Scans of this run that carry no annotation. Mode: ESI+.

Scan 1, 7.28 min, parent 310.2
56.9 / 4%
90.8 / 3%
104.2 / 4%
104.6 / 5%
118.5 / 3%
123.1 / 4%
127.1 / 4%
137.1 / 4%
139.2 / 3%
153.1 / 4%
161.1 / 3%
176.1 / 5%
202.9 / 4%
215.0 / 4%
216.0 / 3%
228.1 / 100%
229.1 / 18%
230.1 / 4%
234.1 / 4%
248.9 / 4%
264.1 / 4%
267.9 / 5%
269.1 / 3%
269.2 / 4%
275.7 / 5%
290.4 / 5%
294.6 / 4%
303.6 / 4%
310.1 / 3%
310.2 / 25%

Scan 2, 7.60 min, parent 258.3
63.7 / 8%
72.2 / 7%
78.0 / 7%
111.1 / 9%
112.8 / 6%
116.1 / 6%
130.0 / 6%
136.1 / 6%
141.8 / 7%
163.1 / 5%
166.9 / 5%
168.9 / 6%
169.0 / 6%
174.2 / 7%
175.0 / 8%
179.0 / 10%
184.3 / 6%
184.9 / 9%
205.8 / 6%
207.2 / 6%
207.4 / 6%
214.9 / 6%
221.0 / 6%
223.6 / 7%
229.6 / 6%
233.0 / 6%
238.6 / 6%
241.3 / 6%
256.1 / 6%
256.2 / 10%
256.3 / 68%
258.3 / 100%

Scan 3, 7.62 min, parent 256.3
53.8 / 3%
61.8 / 4%
62.9 / 5%
67.4 / 4%
98.6 / 4%
102.1 / 4%
114.6 / 3%
125.1 / 3%
139.1 / 3%
144.0 / 5%
149.9 / 3%
159.1 / 4%
164.1 / 4%
165.2 / 4%
167.9 / 3%
172.2 / 3%
174.1 / 5%
175.1 / 4%
177.2 / 3%
185.2 / 3%
195.9 / 4%
201.1 / 5%
203.2 / 4%
204.8 / 5%
210.1 / 5%
221.5 / 3%
223.3 / 4%
227.1 / 3%
232.0 / 4%
232.9 / 4%
234.1 / 4%
240.2 / 4%
254.2 / 3%
256.2 / 4%
256.3 / 100%
256.5 / 3%

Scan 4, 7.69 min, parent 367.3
48.0 / 2%
112.1 / 2%
116.1 / 2%
118.0 / 3%
127.3 / 2%
156.1 / 2%
172.1 / 6%
198.0 / 2%
204.1 / 2%
217.9 / 2%
229.1 / 2%
240.8 / 2%
258.1 / 2%
265.1 / 2%
271.3 / 2%
289.1 / 2%
303.1 / 2%
306.2 / 3%
310.1 / 3%
320.4 / 2%
325.2 / 9%
326.1 / 2%
332.3 / 2%
337.1 / 2%
338.1 / 2%
343.2 / 2%
363.1 / 2%
364.3 / 2%
364.9 / 2%
365.1 / 2%
365.2 / 4%
365.3 / 2%
365.6 / 2%
367.0 / 2%
367.2 / 100%
367.3 / 2%

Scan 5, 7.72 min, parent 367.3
76.9 / 1%
116.1 / 1%
117.1 / 1%
133.2 / 1%
153.0 / 1%
156.1 / 2%
157.1 / 1%
172.1 / 3%
196.1 / 1%
204.1 / 1%
207.1 / 1%
215.4 / 1%
218.2 / 1%
229.0 / 1%
246.9 / 1%
249.5 / 1%
287.6 / 1%
289.5 / 1%
301.2 / 1%
304.2 / 1%
307.3 / 2%
310.1 / 5%
312.1 / 2%
319.2 / 1%
325.2 / 3%
325.9 / 1%
327.2 / 2%
327.2 / 1%
338.1 / 7%
338.9 / 1%
339.0 / 1%
343.2 / 1%
363.2 / 1%
364.2 / 2%
365.2 / 2%
367.2 / 100%

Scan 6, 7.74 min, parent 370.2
82.0 / 3%
125.1 / 3%
133.0 / 2%
145.9 / 2%
179.1 / 3%
192.1 / 3%
204.1 / 3%
217.1 / 3%
229.6 / 4%
287.1 / 3%
294.1 / 2%
309.9 / 3%
310.1 / 12%
311.1 / 6%
321.4 / 3%
327.9 / 3%
330.9 / 3%
331.0 / 2%
338.1 / 23%
339.1 / 4%
340.1 / 3%
340.2 / 4%
349.3 / 3%
354.3 / 3%
355.1 / 3%
360.1 / 3%
367.2 / 15%
367.3 / 3%
367.7 / 4%
368.2 / 3%
368.2 / 20%
368.3 / 3%
368.5 / 3%
370.1 / 100%
370.2 / 5%
370.4 / 3%

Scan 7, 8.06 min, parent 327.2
77.7 / 5%
121.0 / 5%
165.2 / 5%
169.2 / 5%
192.9 / 7%
196.5 / 5%
222.1 / 5%
225.2 / 7%
229.1 / 8%
243.1 / 6%
245.3 / 5%
250.2 / 4%
259.9 / 5%
279.2 / 5%
281.0 / 6%
285.3 / 5%
286.3 / 3%
287.2 / 6%
288.3 / 5%
299.0 / 5%
301.9 / 9%
305.5 / 6%
309.2 / 5%
314.6 / 7%
325.2 / 3%
325.2 / 6%
325.3 / 14%
327.2 / 5%
327.2 / 100%

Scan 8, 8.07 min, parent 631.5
53.8 / 7%
145.1 / 6%
159.0 / 11%
159.1 / 8%
200.2 / 6%
220.9 / 14%
226.9 / 8%
258.6 / 8%
279.2 / 9%
288.9 / 10%
292.9 / 6%
299.1 / 7%
308.3 / 6%
309.2 / 8%
323.2 / 6%
325.3 / 9%
327.2 / 9%
327.2 / 100%
328.2 / 41%
328.3 / 5%
329.2 / 6%
330.9 / 6%
345.2 / 16%
356.9 / 6%
357.9 / 6%
361.9 / 6%
388.9 / 7%
424.9 / 6%
430.9 / 6%
493.3 / 6%
536.2 / 6%
557.1 / 6%
585.4 / 9%
629.9 / 6%
631.3 / 7%
631.5 / 19%

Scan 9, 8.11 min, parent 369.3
140.9 / 8%
149.5 / 8%
160.1 / 7%
161.1 / 9%
172.2 / 9%
224.1 / 9%
265.0 / 9%
294.6 / 8%
297.2 / 8%
299.8 / 10%
309.3 / 13%
310.1 / 9%
310.2 / 7%
317.2 / 10%
322.1 / 8%
327.2 / 100%
327.7 / 9%
328.1 / 9%
328.2 / 10%
329.3 / 10%
339.1 / 7%
345.2 / 28%
346.2 / 17%
366.3 / 8%
367.3 / 9%
369.3 / 42%

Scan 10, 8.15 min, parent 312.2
57.2 / 7%
109.1 / 10%
153.1 / 10%
163.1 / 8%
167.1 / 8%
171.0 / 9%
177.1 / 9%
179.1 / 10%
180.1 / 20%
183.2 / 9%
194.1 / 7%
210.9 / 9%
223.0 / 9%
227.1 / 7%
228.1 / 100%
229.1 / 11%
230.1 / 8%
233.2 / 9%
234.1 / 13%
235.2 / 10%
241.7 / 11%
246.1 / 9%
251.2 / 10%
253.2 / 7%
256.2 / 8%
271.2 / 11%
274.0 / 11%
275.3 / 8%
283.2 / 11%
289.1 / 7%
308.7 / 8%
310.1 / 10%
310.2 / 12%
310.3 / 9%
312.2 / 34%
312.3 / 10%

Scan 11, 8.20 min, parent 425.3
91.0 / 6%
92.4 / 5%
134.0 / 5%
155.1 / 5%
176.1 / 6%
200.8 / 5%
208.2 / 6%
224.9 / 4%
227.0 / 5%
232.9 / 4%
240.9 / 4%
243.9 / 4%
244.8 / 5%
256.1 / 4%
288.9 / 21%
289.9 / 5%
299.0 / 5%
311.2 / 4%
327.2 / 6%
350.9 / 5%
354.0 / 4%
357.1 / 4%
370.5 / 4%
391.3 / 4%
395.2 / 4%
409.8 / 4%
423.3 / 8%
423.8 / 5%
425.2 / 5%
425.2 / 4%
425.3 / 100%

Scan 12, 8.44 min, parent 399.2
85.8 / 2%
126.8 / 2%
131.1 / 2%
146.1 / 3%
150.1 / 2%
166.1 / 3%
172.0 / 2%
201.6 / 2%
207.3 / 4%
224.6 / 2%
239.7 / 3%
241.2 / 2%
286.3 / 3%
287.1 / 2%
288.9 / 2%
292.2 / 3%
293.5 / 2%
300.1 / 2%
301.5 / 2%
303.4 / 2%
308.2 / 2%
309.0 / 3%
310.2 / 2%
315.2 / 2%
337.3 / 2%
355.2 / 2%
357.2 / 5%
372.2 / 3%
389.2 / 2%
397.2 / 3%
397.3 / 2%
397.3 / 3%
398.8 / 2%
399.2 / 100%
399.3 / 2%
399.3 / 5%

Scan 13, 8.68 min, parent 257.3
54.8 / 8%
97.1 / 8%
102.1 / 10%
103.1 / 16%
107.1 / 8%
109.1 / 8%
117.1 / 7%
125.1 / 9%
131.1 / 7%
132.4 / 9%
135.1 / 8%
139.1 / 14%
141.2 / 10%
149.1 / 17%
151.1 / 8%
153.1 / 7%
163.1 / 7%
168.4 / 7%
173.1 / 8%
179.0 / 9%
189.0 / 7%
190.0 / 8%
197.9 / 7%
205.2 / 8%
214.0 / 8%
219.2 / 10%
224.2 / 8%
224.7 / 10%
233.2 / 11%
237.2 / 9%
243.1 / 8%
252.8 / 8%
257.1 / 17%
257.1 / 14%
257.2 / 8%
257.2 / 100%

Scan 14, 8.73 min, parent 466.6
133.0 / 5%
135.1 / 5%
140.0 / 7%
145.0 / 6%
173.2 / 6%
207.1 / 6%
209.1 / 5%
214.2 / 5%
221.1 / 6%
226.9 / 6%
262.9 / 6%
299.9 / 6%
302.3 / 6%
321.5 / 5%
341.3 / 5%
343.1 / 5%
346.7 / 5%
350.3 / 7%
354.9 / 5%
366.1 / 6%
368.3 / 5%
369.9 / 6%
381.1 / 6%
381.3 / 5%
382.8 / 6%
393.3 / 6%
401.9 / 6%
404.7 / 8%
420.0 / 5%
422.2 / 5%
433.3 / 5%
449.7 / 5%
466.3 / 21%
466.4 / 5%
466.5 / 100%
466.8 / 7%

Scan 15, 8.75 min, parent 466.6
113.6 / 6%
115.4 / 5%
173.1 / 5%
186.1 / 7%
199.1 / 5%
262.9 / 11%
266.0 / 5%
293.2 / 6%
314.9 / 8%
338.9 / 4%
363.2 / 5%
367.3 / 6%
371.8 / 5%
380.8 / 6%
384.0 / 6%
392.2 / 5%
399.2 / 6%
422.9 / 7%
427.0 / 5%
430.8 / 14%
441.2 / 5%
463.6 / 5%
464.3 / 6%
466.3 / 10%
466.4 / 5%
466.5 / 100%
466.8 / 6%

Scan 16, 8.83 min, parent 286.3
49.1 / 10%
50.8 / 7%
72.5 / 7%
105.1 / 9%
106.0 / 7%
122.1 / 7%
149.1 / 10%
153.5 / 8%
178.2 / 8%
228.2 / 7%
243.0 / 7%
251.0 / 12%
253.2 / 10%
268.3 / 6%
270.0 / 9%
272.8 / 7%
284.1 / 5%
284.3 / 90%
284.3 / 13%
286.3 / 100%

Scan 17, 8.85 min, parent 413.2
147.1 / 3%
202.1 / 3%
208.0 / 3%
233.1 / 3%
236.0 / 3%
256.0 / 3%
345.3 / 3%
349.8 / 3%
350.7 / 3%
352.2 / 3%
363.4 / 3%
369.8 / 3%
371.2 / 5%
371.2 / 3%
372.2 / 3%
374.8 / 3%
378.4 / 3%
379.7 / 3%
386.0 / 4%
394.4 / 3%
396.3 / 3%
397.3 / 3%
400.3 / 4%
400.5 / 3%
409.4 / 3%
410.8 / 3%
413.1 / 3%
413.2 / 100%
413.3 / 9%
413.4 / 4%

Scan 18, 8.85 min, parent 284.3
55.4 / 7%
80.8 / 7%
81.8 / 6%
89.9 / 5%
97.1 / 6%
102.1 / 7%
121.8 / 5%
144.1 / 7%
156.2 / 6%
159.0 / 8%
181.6 / 7%
198.5 / 6%
212.8 / 6%
217.1 / 6%
235.0 / 5%
238.9 / 6%
243.2 / 6%
243.9 / 5%
247.2 / 8%
250.4 / 5%
268.4 / 7%
284.3 / 100%

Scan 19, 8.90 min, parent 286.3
76.6 / 5%
83.1 / 3%
134.9 / 3%
144.6 / 4%
185.1 / 4%
220.9 / 2%
222.9 / 3%
231.2 / 3%
240.4 / 3%
245.8 / 4%
253.7 / 3%
280.2 / 4%
284.3 / 21%
284.3 / 5%
286.1 / 5%
286.3 / 100%

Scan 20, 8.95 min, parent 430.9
136.1 / 10%
143.1 / 8%
159.0 / 7%
165.1 / 10%
177.0 / 8%
197.1 / 9%
225.1 / 9%
227.0 / 100%
243.2 / 8%
267.0 / 10%
276.2 / 8%
294.9 / 10%
308.3 / 9%
318.2 / 8%
360.0 / 9%
362.9 / 15%
387.3 / 9%
421.2 / 10%
427.3 / 10%
427.4 / 9%
428.3 / 7%
428.3 / 12%
428.7 / 11%
429.2 / 16%
429.3 / 7%
429.3 / 17%
429.3 / 14%
429.4 / 14%
430.6 / 11%
430.8 / 10%
431.2 / 9%
431.3 / 23%

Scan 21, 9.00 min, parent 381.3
109.1 / 11%
110.1 / 7%
110.8 / 7%
137.0 / 6%
145.9 / 6%
159.0 / 6%
231.0 / 7%
235.1 / 6%
243.9 / 6%
284.0 / 6%
297.0 / 7%
300.9 / 6%
303.2 / 6%
313.2 / 6%
313.8 / 7%
319.3 / 6%
331.2 / 8%
336.3 / 9%
336.3 / 8%
338.3 / 5%
339.3 / 5%
352.8 / 6%
356.3 / 6%
365.3 / 5%
366.3 / 6%
379.2 / 5%
379.3 / 7%
381.0 / 6%
381.3 / 100%

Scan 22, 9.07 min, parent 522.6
58.6 / 5%
127.0 / 4%
201.0 / 6%
226.9 / 4%
252.2 / 4%
253.1 / 4%
270.3 / 4%
324.9 / 4%
331.8 / 4%
358.1 / 6%
385.2 / 6%
405.9 / 4%
453.2 / 4%
485.3 / 5%
485.4 / 5%
489.4 / 4%
498.2 / 4%
520.4 / 5%
520.8 / 6%
522.6 / 100%
522.7 / 4%
523.0 / 4%

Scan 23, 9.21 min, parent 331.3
92.9 / 5%
97.5 / 9%
101.8 / 6%
111.1 / 6%
122.2 / 5%
134.0 / 7%
160.2 / 6%
168.1 / 7%
220.9 / 7%
243.9 / 6%
253.1 / 7%
260.5 / 7%
266.9 / 6%
298.6 / 8%
301.2 / 6%
328.2 / 6%
329.2 / 7%
329.2 / 5%
330.9 / 6%
331.1 / 6%
331.1 / 6%
331.2 / 10%
331.3 / 100%

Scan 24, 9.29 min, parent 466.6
129.0 / 3%
191.0 / 3%
227.0 / 3%
241.2 / 3%
242.3 / 4%
253.0 / 3%
262.9 / 4%
279.8 / 4%
285.1 / 3%
288.9 / 3%
295.2 / 4%
308.9 / 3%
330.9 / 3%
333.1 / 3%
349.2 / 4%
351.3 / 3%
358.7 / 3%
388.2 / 4%
409.2 / 3%
422.2 / 3%
432.4 / 3%
436.7 / 3%
463.0 / 3%
463.3 / 3%
463.8 / 3%
464.3 / 3%
464.4 / 2%
466.3 / 6%
466.5 / 100%
466.6 / 3%
466.7 / 3%
466.8 / 3%

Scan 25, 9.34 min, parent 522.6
113.1 / 6%
190.9 / 6%
246.7 / 6%
266.5 / 8%
271.3 / 6%
273.1 / 8%
278.2 / 6%
305.2 / 6%
333.4 / 6%
356.8 / 5%
381.3 / 6%
384.9 / 5%
388.1 / 5%
389.3 / 5%
474.0 / 5%
478.3 / 8%
491.3 / 5%
517.2 / 5%
518.2 / 4%
519.3 / 5%
519.8 / 7%
520.4 / 6%
522.6 / 100%
522.7 / 5%

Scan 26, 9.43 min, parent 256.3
70.2 / 4%
80.1 / 3%
104.7 / 4%
105.1 / 4%
123.1 / 5%
127.6 / 4%
133.1 / 5%
156.2 / 4%
189.0 / 5%
189.2 / 5%
191.2 / 5%
202.0 / 4%
211.3 / 7%
212.1 / 5%
214.1 / 4%
228.1 / 5%
233.0 / 4%
233.9 / 4%
238.2 / 4%
238.3 / 5%
241.1 / 4%
242.0 / 5%
252.6 / 4%
254.1 / 4%
256.1 / 5%
256.1 / 4%
256.3 / 100%

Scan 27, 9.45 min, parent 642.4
159.0 / 8%
174.9 / 7%
198.2 / 7%
226.9 / 15%
234.1 / 7%
235.1 / 7%
262.9 / 6%
265.0 / 7%
285.1 / 7%
294.9 / 7%
305.9 / 9%
306.9 / 8%
318.1 / 7%
333.9 / 7%
334.3 / 7%
335.3 / 8%
347.3 / 7%
361.3 / 7%
371.2 / 8%
383.2 / 7%
439.9 / 8%
510.8 / 7%
536.4 / 6%
538.4 / 8%
555.4 / 7%
595.0 / 6%
628.2 / 7%
631.4 / 7%
631.9 / 11%
639.3 / 10%
639.4 / 18%
639.9 / 15%
640.4 / 9%
640.6 / 11%
640.9 / 12%
642.4 / 100%

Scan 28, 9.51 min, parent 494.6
159.0 / 7%
179.1 / 7%
208.1 / 10%
226.9 / 7%
231.9 / 10%
242.3 / 23%
249.1 / 6%
262.9 / 7%
285.1 / 8%
288.9 / 5%
309.2 / 8%
316.8 / 8%
329.8 / 7%
389.2 / 6%
430.9 / 8%
453.8 / 9%
463.2 / 6%
479.4 / 7%
492.5 / 9%
494.4 / 9%
494.6 / 100%
494.7 / 8%

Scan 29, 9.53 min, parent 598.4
51.0 / 6%
133.1 / 6%
159.0 / 14%
173.1 / 5%
188.1 / 5%
227.0 / 10%
235.1 / 6%
242.9 / 10%
294.9 / 5%
297.1 / 6%
301.1 / 6%
309.2 / 4%
313.3 / 5%
356.3 / 5%
373.3 / 5%
439.3 / 5%
447.3 / 4%
464.8 / 6%
488.0 / 6%
498.9 / 6%
501.3 / 5%
549.0 / 5%
557.3 / 5%
563.3 / 5%
574.9 / 5%
584.2 / 5%
587.4 / 5%
593.4 / 6%
595.4 / 9%
595.9 / 8%
596.4 / 11%
596.6 / 5%
596.9 / 5%
598.2 / 5%
598.4 / 100%
598.6 / 4%

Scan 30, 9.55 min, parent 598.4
99.1 / 9%
107.0 / 8%
155.0 / 7%
159.0 / 5%
159.0 / 7%
168.6 / 8%
176.1 / 7%
220.9 / 6%
227.0 / 24%
229.0 / 7%
243.1 / 6%
276.2 / 5%
288.9 / 10%
314.3 / 6%
325.1 / 6%
382.9 / 6%
430.9 / 9%
461.3 / 6%
472.3 / 6%
484.8 / 6%
501.4 / 6%
531.2 / 6%
531.4 / 6%
547.0 / 7%
553.8 / 6%
562.9 / 7%
581.5 / 6%
587.4 / 8%
595.9 / 17%
596.4 / 7%
596.4 / 17%
596.6 / 6%
598.4 / 100%
598.6 / 6%
598.6 / 7%
598.8 / 7%

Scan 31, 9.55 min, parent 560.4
150.1 / 8%
159.0 / 6%
193.1 / 9%
201.0 / 6%
218.9 / 6%
220.9 / 6%
221.9 / 6%
226.9 / 7%
272.9 / 9%
288.9 / 7%
310.9 / 7%
312.9 / 6%
358.9 / 8%
360.9 / 7%
371.2 / 6%
425.9 / 6%
453.8 / 6%
459.3 / 6%
511.7 / 7%
517.2 / 6%
518.3 / 6%
524.4 / 7%
531.5 / 6%
544.0 / 8%
558.6 / 7%
560.4 / 100%

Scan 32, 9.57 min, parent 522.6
115.1 / 3%
150.1 / 4%
162.4 / 3%
169.1 / 3%
182.9 / 4%
233.0 / 4%
233.1 / 4%
252.9 / 3%
264.9 / 4%
270.3 / 10%
273.2 / 3%
288.7 / 3%
288.9 / 6%
294.9 / 4%
320.9 / 5%
327.3 / 4%
340.2 / 4%
371.2 / 3%
387.2 / 3%
388.9 / 5%
408.2 / 3%
409.3 / 4%
437.2 / 3%
451.2 / 4%
453.9 / 4%
458.3 / 6%
468.3 / 4%
479.0 / 3%
489.2 / 4%
489.3 / 3%
489.3 / 5%
489.8 / 3%
519.3 / 5%
519.8 / 3%
522.3 / 3%
522.6 / 100%

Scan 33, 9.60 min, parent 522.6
140.1 / 3%
141.0 / 3%
152.1 / 4%
163.1 / 3%
184.9 / 3%
196.1 / 3%
223.1 / 3%
226.9 / 3%
231.2 / 3%
253.1 / 3%
268.3 / 3%
269.2 / 3%
270.3 / 9%
279.2 / 3%
280.9 / 3%
285.2 / 3%
302.6 / 3%
306.9 / 3%
317.2 / 4%
356.2 / 4%
359.7 / 3%
383.3 / 3%
417.9 / 3%
456.3 / 3%
458.5 / 3%
482.9 / 3%
483.2 / 3%
488.3 / 3%
489.3 / 3%
519.3 / 3%
519.8 / 3%
520.3 / 3%
520.6 / 4%
522.3 / 3%
522.5 / 4%
522.6 / 100%

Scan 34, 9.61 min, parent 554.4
135.1 / 12%
156.1 / 8%
200.0 / 9%
220.9 / 10%
221.1 / 9%
240.1 / 8%
299.3 / 11%
320.2 / 11%
384.8 / 8%
407.2 / 9%
487.4 / 8%
492.6 / 7%
492.8 / 7%
523.7 / 9%
527.8 / 9%
536.6 / 7%
551.4 / 12%
551.4 / 7%
551.6 / 6%
551.9 / 8%
552.4 / 7%
552.4 / 15%
552.5 / 8%
554.4 / 100%

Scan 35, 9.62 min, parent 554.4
122.5 / 6%
150.0 / 5%
177.1 / 7%
188.1 / 6%
188.6 / 6%
200.2 / 4%
216.9 / 4%
231.2 / 4%
249.2 / 6%
265.2 / 5%
277.1 / 5%
282.2 / 5%
311.2 / 6%
327.2 / 7%
352.9 / 4%
401.3 / 5%
410.2 / 5%
420.9 / 7%
426.4 / 4%
426.9 / 4%
442.3 / 5%
486.9 / 5%
518.3 / 7%
530.0 / 6%
543.4 / 6%
543.9 / 5%
551.8 / 6%
551.9 / 5%
552.4 / 10%
552.5 / 8%
552.7 / 4%
554.4 / 100%
554.6 / 6%
554.6 / 5%
554.7 / 5%

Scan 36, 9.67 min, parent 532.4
53.2 / 6%
119.0 / 6%
135.1 / 4%
159.0 / 5%
170.2 / 4%
227.0 / 8%
232.1 / 4%
243.7 / 6%
254.6 / 4%
276.2 / 6%
294.9 / 4%
306.2 / 4%
309.2 / 4%
334.8 / 4%
351.9 / 4%
377.3 / 4%
380.8 / 4%
385.4 / 4%
397.9 / 4%
417.9 / 5%
423.3 / 4%
430.9 / 5%
481.2 / 4%
486.1 / 5%
510.0 / 4%
519.5 / 4%
521.4 / 8%
521.9 / 7%
529.3 / 4%
529.4 / 8%
529.9 / 6%
530.4 / 11%
530.5 / 10%
532.2 / 4%
532.4 / 100%
532.5 / 6%

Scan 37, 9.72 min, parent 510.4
174.2 / 4%
188.1 / 5%
210.1 / 5%
213.6 / 4%
227.0 / 10%
231.9 / 4%
232.1 / 4%
243.1 / 4%
258.9 / 4%
272.2 / 6%
282.9 / 4%
284.3 / 4%
288.9 / 4%
320.1 / 5%
329.2 / 7%
371.2 / 9%
385.3 / 4%
415.8 / 5%
437.2 / 4%
439.1 / 6%
453.8 / 4%
463.3 / 5%
473.9 / 4%
478.4 / 5%
499.4 / 5%
499.9 / 5%
507.3 / 8%
507.3 / 6%
507.4 / 4%
507.8 / 4%
507.9 / 6%
508.6 / 28%
508.7 / 4%
510.1 / 5%
510.3 / 100%
510.6 / 7%

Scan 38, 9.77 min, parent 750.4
159.0 / 6%
226.9 / 9%
238.1 / 3%
331.2 / 3%
331.2 / 3%
346.8 / 3%
360.3 / 3%
388.9 / 3%
413.3 / 3%
452.1 / 3%
503.2 / 3%
505.2 / 3%
597.9 / 3%
608.4 / 3%
654.3 / 3%
682.1 / 3%
693.3 / 5%
694.3 / 4%
695.3 / 4%
696.4 / 5%
706.5 / 3%
709.4 / 100%
710.0 / 3%
710.4 / 64%
711.3 / 3%
711.4 / 48%
712.4 / 22%
712.6 / 3%
713.4 / 5%
746.8 / 4%
746.9 / 4%
747.5 / 3%
747.9 / 3%
748.4 / 3%
750.4 / 3%
750.5 / 5%

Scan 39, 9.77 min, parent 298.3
79.9 / 5%
176.5 / 5%
177.2 / 5%
184.9 / 4%
185.9 / 5%
244.2 / 7%
253.9 / 6%
254.0 / 7%
254.3 / 5%
286.2 / 5%
298.1 / 5%
298.3 / 100%

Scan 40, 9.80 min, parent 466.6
146.1 / 6%
185.3 / 7%
216.9 / 5%
241.2 / 5%
266.0 / 4%
293.8 / 5%
329.2 / 5%
341.2 / 6%
368.7 / 6%
385.2 / 5%
434.2 / 5%
444.1 / 7%
456.1 / 5%
460.1 / 5%
463.4 / 6%
464.3 / 6%
466.3 / 18%
466.5 / 100%
466.6 / 5%
466.8 / 6%

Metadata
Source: Cyanobacteria
Instrument: maXis
Preparation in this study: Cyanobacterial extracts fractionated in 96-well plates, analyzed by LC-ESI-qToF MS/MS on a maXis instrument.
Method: LC-ESI-qToF MS/MS, maXis
Dataset: Cyanobacteria
MassIVE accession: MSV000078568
